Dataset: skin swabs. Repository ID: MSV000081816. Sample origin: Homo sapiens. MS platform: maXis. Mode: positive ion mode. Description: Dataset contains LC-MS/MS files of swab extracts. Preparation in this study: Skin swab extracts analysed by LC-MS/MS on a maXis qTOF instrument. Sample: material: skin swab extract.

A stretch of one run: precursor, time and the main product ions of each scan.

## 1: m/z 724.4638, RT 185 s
(724.468, 100); (714.573, 21); (685.116, 7); (679.402, 16); (597.884, 14); (551.659, 7); (538.780, 7); (521.206, 11); (507.743, 11); (478.054, 18); (418.131, 8); (416.218, 8); (416.164, 8); (411.063, 7); (395.131, 10); (369.172, 8); (229.119, 9); (203.068, 11); (177.105, 8); (131.073, 13); (120.079, 9); (89.055, 11)

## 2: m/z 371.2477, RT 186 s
(368.073, 50); (360.719, 85); (313.015, 51); (297.154, 69); (293.065, 52); (292.116, 51); (281.070, 54); (271.235, 70); (241.190, 50); (210.041, 54); (186.113, 67); (181.121, 66); (181.081, 84); (177.113, 75); (167.064, 100); (133.083, 54); (87.042, 92)

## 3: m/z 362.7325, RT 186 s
(347.280, 42); (320.106, 32); (306.198, 28); (294.683, 70); (273.064, 48); (269.148, 28); (265.161, 45); (248.110, 38); (186.059, 55); (171.079, 71); (133.081, 100); (89.056, 89); (87.041, 74)

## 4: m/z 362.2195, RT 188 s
(362.224, 16); (356.204, 18); (349.180, 12); (343.159, 13); (318.198, 18); (226.113, 20); (221.137, 13); (200.119, 16); (199.125, 15); (194.049, 36); (193.048, 27); (177.128, 19); (177.109, 62); (168.973, 12); (155.097, 35); (134.087, 16); (133.084, 100); (131.072, 17); (127.109, 14); (118.082, 15); (90.053, 17); (89.058, 38)

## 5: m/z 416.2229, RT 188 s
(408.729, 13); (394.242, 14); (394.186, 23); (381.225, 9); (380.227, 10); (351.194, 6); (342.714, 14); (336.195, 10); (321.200, 10); (319.189, 10); (264.119, 19); (257.167, 19); (245.069, 19); (244.087, 9); (233.066, 24); (229.122, 25); (228.118, 100); (226.103, 10); (224.086, 12); (202.108, 8); (201.107, 12); (189.039, 29)

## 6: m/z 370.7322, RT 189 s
(370.736, 17); (369.220, 10); (365.028, 10); (362.218, 42); (353.204, 18); (352.179, 21); (351.201, 22); (330.034, 22); (323.929, 27); (287.191, 24); (268.932, 19); (257.124, 33); (228.118, 32); (208.130, 22); (196.089, 29); (185.067, 23); (183.137, 18); (177.115, 36); (166.077, 43); (159.077, 14); (133.083, 100); (117.086, 22)

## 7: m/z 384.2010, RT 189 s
(384.201, 100); (373.206, 64); (369.209, 94); (356.035, 96); (349.181, 51); (345.970, 47); (333.199, 48); (322.150, 96); (292.000, 69); (288.199, 80); (277.945, 59); (273.102, 62); (267.944, 62); (267.176, 66); (223.155, 94); (219.130, 65); (202.977, 48); (177.114, 77); (158.060, 78); (147.063, 93); (140.069, 98); (114.047, 78)

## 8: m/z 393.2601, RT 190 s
(391.696, 39); (391.193, 100); (377.152, 40); (373.199, 22); (357.161, 20); (355.205, 36); (329.164, 53); (329.070, 40); (328.162, 37); (307.166, 37); (299.160, 35); (289.082, 27); (222.094, 35); (177.109, 42); (167.036, 48); (163.075, 30)

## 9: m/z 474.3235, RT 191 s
(472.277, 62); (458.293, 100); (457.327, 41); (457.295, 49); (448.710, 36); (427.255, 38); (427.021, 44); (419.136, 52); (407.179, 58); (393.207, 51); (384.177, 39); (377.655, 39); (338.266, 56); (292.126, 50); (289.214, 51); (269.132, 57); (249.173, 83); (226.105, 42); (200.105, 44); (191.125, 58); (168.046, 54); (115.078, 86)

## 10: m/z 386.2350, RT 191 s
(368.224, 8); (353.212, 16); (332.186, 9); (331.192, 9); (329.173, 7); (243.154, 9); (231.131, 8); (223.149, 7); (221.135, 14); (219.120, 8); (191.088, 7); (181.065, 10); (177.113, 35); (176.108, 10); (164.099, 8); (155.100, 25); (133.084, 100); (124.079, 15); (121.081, 8); (102.066, 16); (89.088, 9); (89.059, 58)

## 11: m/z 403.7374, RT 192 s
(396.223, 17); (395.724, 46); (395.228, 99); (393.748, 24); (385.248, 26); (384.241, 27); (362.732, 19); (351.193, 19); (351.108, 17); (305.159, 19); (254.144, 27); (222.149, 19); (221.140, 33); (210.114, 74); (199.092, 20); (188.100, 22); (177.110, 88); (159.100, 18); (133.083, 74); (102.064, 40); (90.071, 18); (89.058, 100)

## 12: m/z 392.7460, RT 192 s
(391.214, 19); (384.237, 100); (359.041, 16); (353.225, 30); (333.059, 15); (328.203, 15); (314.187, 15); (289.154, 16); (283.168, 15); (277.150, 16); (265.166, 43); (264.938, 18); (233.163, 16); (221.137, 74); (190.121, 19); (188.099, 16); (177.108, 49); (166.089, 29); (133.084, 79); (131.083, 19); (117.092, 17); (89.056, 43)

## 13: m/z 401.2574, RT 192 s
(395.225, 51); (392.748, 39); (384.231, 100); (383.262, 43); (378.059, 25); (362.228, 45); (348.148, 24); (309.215, 25); (295.697, 28); (251.180, 28); (244.080, 28); (243.149, 36); (239.144, 27); (218.092, 28); (189.121, 29); (177.111, 37); (175.096, 27); (169.043, 27); (147.060, 31); (133.084, 49); (90.065, 28); (89.057, 44)

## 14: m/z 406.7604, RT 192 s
(405.239, 100); (405.198, 12); (396.238, 13); (390.957, 13); (386.272, 19); (381.755, 22); (353.222, 12); (352.232, 8); (350.203, 15); (321.020, 10); (295.081, 17); (289.140, 18); (280.232, 17); (233.107, 18); (233.036, 10); (225.023, 21); (207.029, 11); (191.090, 26); (177.113, 37); (167.100, 10); (133.085, 35); (101.000, 8)

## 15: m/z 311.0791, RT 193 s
(311.078, 100); (309.185, 7); (309.138, 7); (275.032, 7); (268.300, 8); (249.098, 7); (230.145, 6); (219.032, 6); (219.013, 4); (218.019, 42); (217.080, 4); (210.914, 9); (170.050, 17); (168.101, 5); (145.060, 7); (140.059, 6); (113.131, 7); (85.096, 8)

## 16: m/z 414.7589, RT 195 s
(413.220, 12); (406.743, 17); (406.250, 21); (399.242, 11); (397.236, 12); (384.235, 10); (368.058, 11); (350.223, 13); (327.196, 12); (274.171, 11); (265.159, 18); (243.148, 10); (199.123, 17); (178.109, 16); (177.109, 59); (175.097, 16); (144.072, 14); (135.093, 11); (133.084, 100); (103.070, 10); (89.059, 20); (80.056, 15)

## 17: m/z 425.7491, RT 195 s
(419.243, 14); (417.731, 16); (417.238, 51); (414.758, 14); (407.251, 14); (407.205, 16); (395.226, 16); (342.187, 13); (320.195, 16); (249.166, 13); (233.075, 14); (221.137, 53); (210.115, 11); (203.125, 15); (190.852, 12); (188.104, 19); (177.111, 55); (166.087, 18); (155.068, 13); (144.080, 18); (133.084, 100); (89.061, 34)

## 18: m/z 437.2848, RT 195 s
(435.219, 63); (429.153, 100); (420.882, 49); (414.198, 51); (412.225, 37); (395.140, 58); (393.848, 54); (392.232, 90); (377.224, 91); (375.179, 74); (351.268, 66); (318.909, 56); (313.198, 80); (265.161, 65); (263.112, 66); (249.866, 74); (180.061, 91); (177.110, 50); (166.134, 70); (133.094, 83); (129.052, 74); (87.040, 99)

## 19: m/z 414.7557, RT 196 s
(406.261, 32); (398.219, 30); (375.183, 21); (323.081, 20); (305.124, 19); (305.039, 19); (298.169, 31); (283.178, 19); (265.168, 30); (229.081, 21); (228.117, 44); (199.126, 63); (189.111, 22); (177.110, 100); (175.130, 26); (175.094, 30); (153.094, 19); (133.085, 57); (131.065, 29); (121.081, 21); (103.075, 47); (89.058, 34)

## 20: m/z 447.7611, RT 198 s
(446.198, 16); (439.758, 79); (439.254, 100); (439.159, 16); (428.260, 31); (415.262, 19); (383.174, 17); (376.235, 18); (296.178, 14); (276.152, 19); (265.162, 23); (241.066, 16); (221.137, 38); (210.114, 25); (199.090, 16); (195.123, 17); (189.054, 19); (178.112, 32); (177.110, 64); (133.084, 98); (89.058, 46); (80.054, 28)

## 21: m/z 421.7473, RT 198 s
(420.221, 13); (419.225, 100); (412.217, 19); (407.255, 11); (378.999, 15); (362.766, 18); (362.427, 3); (362.200, 8); (360.196, 12); (359.185, 4); (331.140, 17); (294.196, 26); (291.154, 24); (231.832, 11); (230.998, 19); (219.088, 20); (163.106, 29); (162.081, 11); (149.127, 25); (133.084, 38); (127.146, 26)

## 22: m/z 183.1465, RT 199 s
(183.147, 100); (161.098, 6); (159.965, 3); (157.141, 6); (156.136, 82); (151.062, 2); (141.957, 4); (125.074, 2); (100.076, 2)

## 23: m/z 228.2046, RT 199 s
(211.094, 19); (211.051, 34); (184.169, 55); (183.150, 100); (151.029, 26); (150.121, 11)

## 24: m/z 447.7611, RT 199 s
(447.763, 15); (439.737, 12); (431.183, 50); (429.260, 9); (429.196, 9); (425.229, 16); (343.142, 9); (336.136, 9); (304.031, 8); (282.965, 9); (263.133, 8); (238.077, 15); (237.073, 38); (228.123, 9); (193.086, 12); (193.048, 100); (189.036, 9); (188.099, 9); (177.111, 13); (177.090, 10); (133.084, 31); (89.053, 9)

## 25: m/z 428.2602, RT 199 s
(426.212, 25); (409.215, 17); (373.198, 22); (371.164, 24); (359.143, 20); (340.107, 17); (326.161, 24); (325.129, 18); (318.069, 20); (316.038, 15); (292.062, 18); (271.119, 22); (250.173, 19); (241.147, 29); (193.045, 100); (191.126, 36); (171.116, 17); (162.120, 33); (135.088, 17); (133.085, 38); (131.066, 21); (89.054, 39)

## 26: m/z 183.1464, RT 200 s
(183.147, 100); (166.097, 2); (161.097, 2); (161.076, 2); (159.968, 4); (157.136, 5); (156.137, 65); (151.034, 2); (148.995, 4); (143.089, 3); (141.958, 13); (109.104, 3); (97.968, 2); (95.085, 3)

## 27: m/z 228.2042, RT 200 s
(228.201, 28); (217.057, 16); (191.101, 28); (183.154, 100); (167.085, 33); (160.035, 27); (159.082, 16); (145.925, 26); (137.090, 37); (124.988, 23)

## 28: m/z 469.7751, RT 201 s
(467.797, 15); (461.801, 21); (461.760, 69); (461.265, 81); (459.278, 28); (450.269, 28); (423.809, 17); (393.199, 16); (349.194, 14); (309.198, 15); (283.170, 19); (265.156, 30); (243.146, 25); (232.128, 42); (223.878, 15); (196.089, 16); (189.099, 16); (177.112, 66); (166.088, 15); (133.085, 100); (102.065, 16); (89.056, 41)

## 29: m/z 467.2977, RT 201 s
(461.267, 59); (460.792, 25); (459.283, 57); (458.781, 96); (450.776, 81); (418.720, 25); (358.063, 27); (327.196, 35); (302.210, 25); (298.173, 37); (254.133, 42); (251.060, 21); (232.135, 32); (221.141, 82); (178.109, 27); (177.112, 51); (155.105, 22); (133.085, 100); (131.072, 23); (117.090, 25); (89.057, 88); (87.032, 21)

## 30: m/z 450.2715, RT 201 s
(450.278, 60); (448.327, 20); (416.212, 21); (361.037, 18); (359.982, 21); (309.196, 18); (301.132, 21); (265.171, 26); (238.069, 23); (237.074, 26); (228.125, 19); (221.135, 43); (194.057, 28); (193.047, 78); (177.107, 68); (168.107, 29); (155.098, 36); (133.105, 18); (133.085, 100); (103.033, 29); (102.065, 24); (89.058, 46)

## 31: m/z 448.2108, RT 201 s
(446.289, 22); (445.337, 26); (431.146, 42); (383.168, 24); (371.220, 24); (357.080, 22); (276.158, 25); (263.193, 27); (243.152, 54); (239.145, 35); (237.070, 41); (221.139, 22); (203.132, 23); (195.074, 26); (193.049, 55); (177.107, 83); (165.053, 36); (161.120, 36); (133.084, 90); (117.090, 36); (89.058, 100); (87.049, 36)

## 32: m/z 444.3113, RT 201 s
(444.307, 27); (428.290, 20); (427.291, 100); (371.184, 30); (307.208, 45); (264.971, 18); (263.182, 18); (236.124, 18); (229.122, 21); (229.103, 28); (223.148, 27); (219.156, 19); (217.085, 18); (177.112, 25); (169.077, 18); (164.101, 28); (147.062, 34); (133.084, 31); (117.051, 21); (103.074, 23); (103.035, 39); (89.075, 20)

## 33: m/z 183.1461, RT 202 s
(183.145, 100); (172.038, 10); (161.094, 17); (160.966, 11); (159.967, 33); (157.964, 10); (157.137, 26); (156.133, 77); (143.085, 13); (141.983, 10); (141.958, 23); (140.958, 10); (126.098, 13); (118.030, 8); (101.979, 12); (97.968, 29)

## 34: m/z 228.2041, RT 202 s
(193.123, 44); (186.953, 35); (149.085, 25); (93.067, 100); (80.945, 77)

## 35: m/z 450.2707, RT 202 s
(448.269, 30); (448.206, 25); (434.272, 26); (431.202, 21); (428.228, 26); (415.226, 23); (403.186, 20); (386.853, 20); (364.231, 24); (359.996, 22); (359.135, 21); (309.183, 24); (265.160, 22); (221.143, 28); (196.905, 25); (195.073, 20); (193.047, 25); (177.111, 45); (154.098, 31); (133.085, 55); (103.034, 27); (89.059, 100)

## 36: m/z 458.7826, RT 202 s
(457.237, 19); (450.747, 22); (450.276, 23); (369.219, 20); (360.279, 15); (302.156, 19); (265.161, 19); (243.154, 28); (237.070, 20); (231.860, 19); (225.094, 17); (221.131, 28); (204.117, 23); (182.042, 17); (177.110, 79); (133.083, 100); (119.057, 19); (118.083, 24); (117.052, 19); (103.037, 16); (90.060, 15); (89.059, 20)

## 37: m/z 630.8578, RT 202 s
(630.864, 91); (628.308, 40); (622.348, 100); (619.946, 59); (619.856, 47); (611.380, 37); (598.286, 40); (597.363, 39); (591.293, 46); (571.177, 36); (477.202, 36); (393.208, 77); (346.986, 42); (283.163, 41); (259.162, 36); (240.064, 38); (213.054, 36); (198.038, 36); (133.081, 92); (129.101, 37); (109.026, 35); (89.058, 81)

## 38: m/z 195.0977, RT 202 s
(195.098, 100); (179.105, 30); (177.152, 66)

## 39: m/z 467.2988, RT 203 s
(464.258, 44); (450.781, 42); (436.772, 45); (364.207, 44); (360.050, 38); (355.088, 47); (283.148, 78); (278.877, 36); (276.061, 38); (243.146, 46); (233.074, 46); (221.135, 43); (210.113, 50); (188.103, 53); (178.118, 44); (177.109, 81); (165.068, 37); (151.063, 52); (133.083, 100); (131.069, 65); (103.074, 40); (89.068, 39)

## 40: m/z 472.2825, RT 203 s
(461.254, 8); (444.892, 10); (392.205, 11); (283.189, 8); (277.157, 8); (249.169, 9); (243.149, 11); (239.143, 8); (221.137, 12); (221.111, 12); (199.129, 12); (178.114, 13); (177.112, 93); (146.090, 13); (135.088, 8); (133.085, 100); (131.064, 10); (118.106, 9); (117.089, 10); (89.057, 60); (87.040, 11); (80.053, 12)

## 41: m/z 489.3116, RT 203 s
(483.278, 43); (481.304, 36); (480.812, 21); (475.223, 25); (472.785, 33); (471.318, 24); (353.214, 14); (309.192, 28); (266.160, 12); (232.134, 13); (221.138, 13); (193.047, 17); (192.127, 12); (178.111, 26); (177.108, 50); (147.097, 13); (133.085, 100); (124.082, 12); (117.094, 17); (101.060, 13); (89.080, 16); (89.058, 39)

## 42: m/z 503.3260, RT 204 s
(503.330, 32); (501.256, 42); (495.311, 30); (487.294, 45); (485.246, 27); (480.794, 24); (480.239, 33); (472.786, 41); (467.132, 23); (454.139, 31); (441.888, 27); (409.249, 35); (367.825, 25); (367.118, 31); (314.238, 27); (275.123, 31); (264.958, 37); (261.122, 46); (226.109, 37); (164.917, 39); (162.984, 27); (133.082, 100)

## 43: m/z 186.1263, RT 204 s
(186.127, 71); (184.016, 14); (181.129, 37); (170.112, 13); (163.114, 100); (144.088, 20); (141.054, 6); (129.963, 16); (99.965, 23)

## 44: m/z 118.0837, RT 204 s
(118.116, 23); (118.084, 100)

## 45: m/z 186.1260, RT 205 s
(186.129, 37); (181.956, 11); (181.173, 22); (168.961, 22); (168.103, 24); (167.040, 19); (165.118, 24); (163.950, 5); (163.114, 100); (162.092, 15); (145.106, 13); (130.121, 14); (127.092, 50); (126.965, 9); (124.964, 15); (100.062, 19); (99.047, 14)

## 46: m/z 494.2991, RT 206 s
(492.294, 18); (492.247, 11); (487.789, 20); (473.942, 16); (411.005, 12); (397.236, 16); (357.157, 9); (340.210, 9); (309.188, 15); (265.166, 21); (243.150, 10); (221.143, 12); (211.183, 11); (195.119, 9); (193.038, 9); (177.112, 55); (155.100, 11); (154.099, 9); (133.085, 100); (131.070, 11); (117.090, 9); (89.059, 69)

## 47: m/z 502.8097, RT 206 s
(501.262, 20); (500.207, 17); (499.738, 15); (494.310, 23); (485.300, 26); (480.102, 16); (436.048, 16); (397.239, 15); (364.712, 24); (331.096, 14); (299.183, 20); (295.078, 16); (243.155, 22); (243.136, 13); (222.141, 19); (221.135, 24); (206.042, 17); (195.132, 20); (177.108, 44); (133.085, 100); (103.034, 25); (89.058, 86)

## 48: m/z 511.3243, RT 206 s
(509.267, 55); (503.250, 44); (502.808, 53); (499.216, 48); (428.263, 45); (397.249, 60); (391.209, 52); (378.011, 47); (349.093, 49); (325.270, 45); (265.157, 72); (221.139, 63); (210.123, 53); (199.119, 78); (194.105, 64); (181.123, 44); (177.117, 85); (147.062, 41); (133.082, 70); (124.078, 70); (103.035, 47); (89.057, 100)

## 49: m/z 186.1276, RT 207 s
(186.127, 73); (181.122, 37); (169.124, 12); (168.094, 14); (167.104, 10); (163.110, 100); (162.098, 11); (145.947, 13); (145.101, 17); (139.109, 9); (131.008, 17)

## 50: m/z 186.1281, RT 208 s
(164.112, 17); (163.151, 5); (163.109, 100); (161.096, 38); (145.101, 83); (144.981, 30); (127.091, 43); (121.064, 24); (116.055, 34); (75.026, 30)

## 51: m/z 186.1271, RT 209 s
(186.126, 100); (181.122, 16); (169.113, 3); (169.084, 9); (168.096, 13); (164.116, 3); (164.096, 3); (163.113, 61); (152.101, 13); (147.100, 16); (145.096, 18); (127.090, 11); (98.973, 8); (97.043, 20)

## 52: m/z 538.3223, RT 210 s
(535.238, 25); (531.811, 50); (523.814, 26); (516.939, 31); (476.161, 20); (470.797, 28); (397.244, 21); (376.061, 22); (369.157, 20); (334.085, 24); (309.190, 22); (287.185, 23); (265.164, 34); (243.149, 23); (223.153, 19); (193.049, 46); (177.111, 22); (134.089, 34); (133.085, 100); (131.069, 32); (90.059, 23); (89.059, 69)

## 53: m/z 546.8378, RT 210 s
(545.289, 49); (545.259, 29); (540.243, 24); (538.333, 33); (502.821, 28); (496.424, 34); (459.264, 26); (353.217, 49); (327.137, 26); (320.687, 24); (271.073, 29); (243.151, 28); (221.133, 26); (177.108, 100); (155.097, 25); (133.085, 90); (131.102, 26); (131.066, 37); (124.075, 26); (103.039, 23); (89.057, 72); (87.041, 22)

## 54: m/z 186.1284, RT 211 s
(181.953, 20); (181.121, 21); (164.110, 17); (163.116, 100); (145.110, 42); (143.085, 31); (135.083, 35); (93.036, 19)

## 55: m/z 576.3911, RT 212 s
(576.399, 69); (571.358, 20); (569.348, 29); (568.855, 35); (559.375, 28); (529.921, 24); (437.276, 17); (369.157, 20); (362.195, 18); (317.692, 18); (313.009, 17); (295.683, 20); (260.088, 16); (254.143, 24); (237.078, 35); (177.114, 35); (161.112, 20); (147.064, 17); (133.085, 100); (132.069, 23); (131.077, 21); (83.049, 16)

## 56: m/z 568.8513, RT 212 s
(568.859, 22); (567.285, 24); (566.281, 34); (560.337, 14); (335.205, 18); (317.699, 15); (299.181, 21); (295.691, 13); (295.191, 16); (265.170, 15); (239.144, 15); (221.138, 60); (219.118, 16); (206.086, 13); (195.121, 21); (177.111, 41); (175.095, 13); (146.087, 13); (134.086, 18); (133.084, 91); (117.078, 17); (89.056, 100)

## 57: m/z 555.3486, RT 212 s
(552.315, 65); (549.814, 74); (549.300, 62); (543.323, 58); (519.858, 66); (512.342, 62); (479.113, 53); (474.259, 71); (428.277, 100); (379.769, 50); (357.202, 65); (357.066, 55); (309.154, 54); (291.123, 65); (270.157, 73); (235.118, 65); (229.157, 62); (207.116, 68); (177.105, 55); (163.103, 58); (133.089, 87); (103.075, 74)

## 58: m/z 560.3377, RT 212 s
(549.837, 21); (538.322, 18); (502.821, 19); (470.297, 17); (356.245, 24); (353.212, 16); (353.147, 16); (293.188, 19); (265.160, 20); (237.078, 16); (221.136, 25); (199.136, 25); (199.101, 17); (196.092, 17); (193.052, 23); (191.124, 17); (177.110, 100); (171.147, 15); (147.059, 17); (133.085, 31); (124.076, 20); (89.058, 36)

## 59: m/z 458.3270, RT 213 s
(458.323, 100); (456.324, 34); (456.269, 40); (442.305, 38); (441.424, 28); (441.308, 89); (383.256, 33); (377.051, 45); (353.234, 32); (325.228, 35); (263.182, 29); (259.133, 44); (253.171, 35); (249.165, 30); (233.153, 51); (228.122, 27); (205.140, 38); (177.112, 42); (133.084, 35); (116.076, 35); (105.097, 44); (89.059, 28)

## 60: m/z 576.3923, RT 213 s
(576.391, 100); (574.369, 28); (573.802, 27); (571.371, 47); (568.877, 31); (568.840, 25); (567.312, 34); (479.984, 27); (458.686, 50); (430.749, 44); (354.210, 30); (288.149, 40); (281.093, 30); (270.016, 24); (228.118, 36); (191.127, 42); (188.112, 35); (177.103, 29); (175.091, 38); (133.085, 67); (131.068, 25); (101.063, 32)

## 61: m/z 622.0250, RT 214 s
(622.025, 100); (620.421, 20); (620.364, 5); (619.168, 5); (604.408, 7); (603.400, 5); (562.628, 5); (540.007, 9); (477.023, 4); (421.155, 5); (415.117, 5); (413.971, 4); (393.963, 10); (381.223, 5); (299.194, 6); (267.950, 4); (247.936, 5); (228.903, 4); (225.928, 4); (207.031, 4); (205.142, 4); (133.098, 5)

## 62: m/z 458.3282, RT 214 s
(458.334, 100); (456.325, 14); (449.170, 22); (442.304, 46); (441.313, 96); (437.240, 15); (414.202, 18); (411.246, 15); (403.103, 16); (327.193, 14); (277.194, 15); (264.187, 19); (256.126, 14); (228.118, 14); (219.168, 16); (191.128, 18); (162.119, 16); (161.137, 17); (147.108, 19); (129.096, 15); (117.086, 17); (101.079, 18)

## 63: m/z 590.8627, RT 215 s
(590.860, 28); (589.315, 100); (583.366, 32); (574.344, 21); (574.292, 16); (555.257, 14); (467.263, 15); (461.243, 14); (441.284, 15); (392.151, 20); (361.136, 13); (291.127, 17); (280.158, 15); (265.167, 25); (237.076, 21); (221.148, 15); (205.144, 17); (165.076, 14); (163.100, 14); (159.090, 17); (133.084, 70); (89.060, 25)
